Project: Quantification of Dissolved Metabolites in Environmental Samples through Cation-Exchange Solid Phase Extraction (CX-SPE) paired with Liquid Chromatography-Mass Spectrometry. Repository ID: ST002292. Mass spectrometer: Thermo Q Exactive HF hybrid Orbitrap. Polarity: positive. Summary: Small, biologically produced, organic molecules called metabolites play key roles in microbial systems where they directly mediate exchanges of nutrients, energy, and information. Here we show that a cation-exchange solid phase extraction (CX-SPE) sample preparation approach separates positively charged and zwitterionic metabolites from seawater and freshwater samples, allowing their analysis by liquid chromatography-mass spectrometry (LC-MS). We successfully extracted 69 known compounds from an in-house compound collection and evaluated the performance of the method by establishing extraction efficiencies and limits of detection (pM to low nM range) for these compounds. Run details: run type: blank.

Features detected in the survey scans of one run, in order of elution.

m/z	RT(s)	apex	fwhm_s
342.900	1044	1.5e4	57
344.892	1049	3.0e4	199
105.045	1050	4.0e4	18
118.117	1056	1.5e4	315
542.820	1056	1.4e4	19
105.045	1058	3.6e4	4
224.100	1059	1.4e4	100
112.062	1061	4.2e4	22
120.056	1061	3.2e4	12
70.041	1062	1.7e4	28
144.081	1062	1.4e4	36
179.064	1062	1.4e4	187
97.051	1063	1.5e4	22
108.045	1069	1.5e4	35
134.071	1069	1.4e4	36
105.045	1071	4.2e4	15
536.165	1081	1.6e4	358
445.383	1081	1.5e4	78
213.094	1083	1.4e4	28
105.045	1084	4.1e4	20
266.915	1087	3.4e4	223
218.936	1094	3.2e4	300
304.900	1095	2.5e4	119
105.045	1096	3.6e4	4
105.045	1099	4.3e4	15
412.390	1102	1.6e4	103
115.050	1109	1.4e4	91
416.373	1111	1.6e4	258
366.874	1112	1.7e4	112
321.914	1112	1.5e4	158
397.398	1116	1.7e4	28
224.100	1116	1.4e4	123
296.053	1117	4.4e4	369
420.877	1118	1.5e4	21
188.128	1121	1.4e4	88
103.095	1122	1.4e4	163
213.094	1126	1.4e4	30
189.020	1128	2.6e4	405
82.945	1137	2.3e4	374
148.112	1137	1.7e4	104
238.889	1137	1.4e4	49
112.062	1138	4.2e4	21
70.041	1138	1.5e4	33
105.045	1139	3.9e4	16
86.097	1140	1.4e4	165
150.103	1141	1.5e4	176
164.128	1143	2.6e4	32
174.113	1144	2.0e4	70
134.071	1147	1.4e4	66
142.098	1147	1.4e4	121
398.841	1152	1.4e4	28
61.042	1153	3.4e4	203
105.045	1159	2.8e4	10
137.082	1160	1.4e4	29
141.102	1160	1.4e4	48
285.229	1161	1.8e4	417
156.991	1174	8.4e4	4
115.964	1174	4.2e4	4
158.986	1174	3.7e4	6
202.180	1175	2.2e4	333
300.885	1176	3.4e4	335
296.045	1176	1.7e4	34
108.081	1176	1.6e4	76
304.176	1176	1.4e4	10
352.260	1177	1.4e4	31
416.373	1181	1.4e4	96
70.041	1181	1.4e4	20
101.079	1181	1.4e4	34
105.045	1182	3.2e4	22
334.944	1182	1.4e4	28
222.950	1183	1.4e4	72
353.936	1184	1.6e4	146
322.867	1184	1.6e4	63
108.045	1184	1.4e4	46
183.102	1184	1.4e4	218
61.042	1187	3.4e4	26
278.903	1190	3.7e4	381
175.119	1195	2.6e4	34
103.956	1200	1.6e4	223
150.103	1200	1.4e4	39
105.045	1202	3.1e4	6
141.139	1202	1.8e4	171
206.909	1204	1.5e4	101
61.042	1206	4.1e4	26
343.296	1210	1.6e4	131
252.025	1212	2.8e4	380
105.045	1214	3.3e4	24
402.016	1215	2.2e4	214
340.042	1216	1.4e4	50
181.122	1219	1.4e4	18
116.028	1219	1.4e4	17
78.956	1222	4.2e4	390
212.936	1226	1.6e4	143
368.836	1229	1.4e4	9
112.062	1233	5.3e4	13
108.045	1233	1.4e4	42
101.079	1233	1.4e4	55
84.081	1236	1.5e4	23
148.112	1236	1.4e4	117
548.865	1237	2.0e4	91
322.867	1237	1.5e4	65
85.051	1237	1.4e4	24
208.939	1238	2.1e4	220
164.107	1239	1.5e4	470
220.925	1239	1.4e4	94
80.948	1240	5.7e4	381
273.146	1240	1.6e4	134
136.950	1241	2.2e4	125
380.875	1242	4.0e4	145
167.154	1242	2.4e4	112
352.260	1242	1.5e4	48
105.045	1243	2.8e4	22
142.948	1246	2.4e4	218
170.118	1246	1.8e4	319
292.876	1248	5.5e4	183
286.859	1248	2.9e4	122
424.864	1248	2.5e4	104
252.928	1248	1.8e4	170
103.095	1248	1.7e4	87
382.849	1248	1.6e4	137
270.885	1249	1.2e5	388
129.957	1250	3.7e4	247
486.865	1250	1.9e4	66
128.071	1250	1.4e4	43
412.390	1250	1.4e4	9
180.044	1251	6.2e4	303
447.347	1251	1.4e4	58
358.919	1251	1.4e4	17
274.936	1252	1.7e4	224
262.872	1254	2.7e4	150
136.062	1254	1.4e4	16
452.881	1255	1.5e4	26
340.882	1256	8.3e4	205
186.912	1256	4.3e4	226
526.884	1256	2.3e4	68
438.846	1256	1.6e4	9
146.926	1257	2.1e4	226
374.904	1257	2.0e4	118
203.956	1258	2.3e4	178
202.934	1259	3.1e4	229
101.035	1259	1.5e4	125
120.941	1261	1.7e4	126
308.886	1263	2.2e4	113
162.929	1265	4.6e4	181
376.849	1265	4.1e4	122
294.874	1265	1.9e4	186
452.322	1265	1.5e4	28
121.966	1266	2.0e4	111
184.181	1267	2.5e4	151
442.860	1267	1.4e4	24
130.958	1269	2.7e4	219
326.852	1269	2.3e4	91
141.983	1269	2.2e4	48
105.045	1270	2.6e4	22
143.154	1271	2.2e4	212
369.101	1271	1.4e4	12
200.968	1272	2.2e4	54
416.842	1272	1.6e4	119
334.865	1272	1.4e4	12
230.916	1275	5.6e4	49
270.909	1275	2.1e4	36
194.997	1275	1.8e4	31
164.067	1275	1.8e4	180
536.165	1275	1.5e4	18
164.930	1276	3.8e4	222
186.953	1276	2.3e4	50
144.081	1276	1.9e4	21
356.856	1276	1.8e4	132
209.013	1276	1.8e4	28
112.062	1277	6.2e4	14
244.906	1277	2.6e4	156
398.841	1277	2.0e4	82
134.097	1277	1.5e4	20
207.018	1278	3.7e4	57
119.040	1278	2.6e4	110
120.081	1278	1.5e4	16
145.076	1279	1.1e5	326
250.892	1279	5.3e4	229
139.988	1279	5.1e4	93
208.934	1279	4.2e4	45
178.986	1279	3.7e4	49
164.971	1279	2.4e4	43
210.930	1279	2.0e4	53
310.877	1280	8.5e4	217
193.002	1280	4.2e4	56
240.918	1280	2.6e4	239
212.212	1280	2.1e4	175
328.843	1280	2.0e4	122
158.986	1280	1.5e4	101
169.002	1280	1.5e4	23
181.034	1281	9.2e4	243
198.001	1281	2.4e4	135
214.984	1282	2.0e4	46
180.982	1282	1.6e4	131
227.175	1282	2.8e4	228
143.040	1283	9.7e4	180
96.958	1283	3.6e4	122
296.045	1283	2.5e4	34
304.860	1283	1.7e4	86
161.050	1284	4.0e4	111
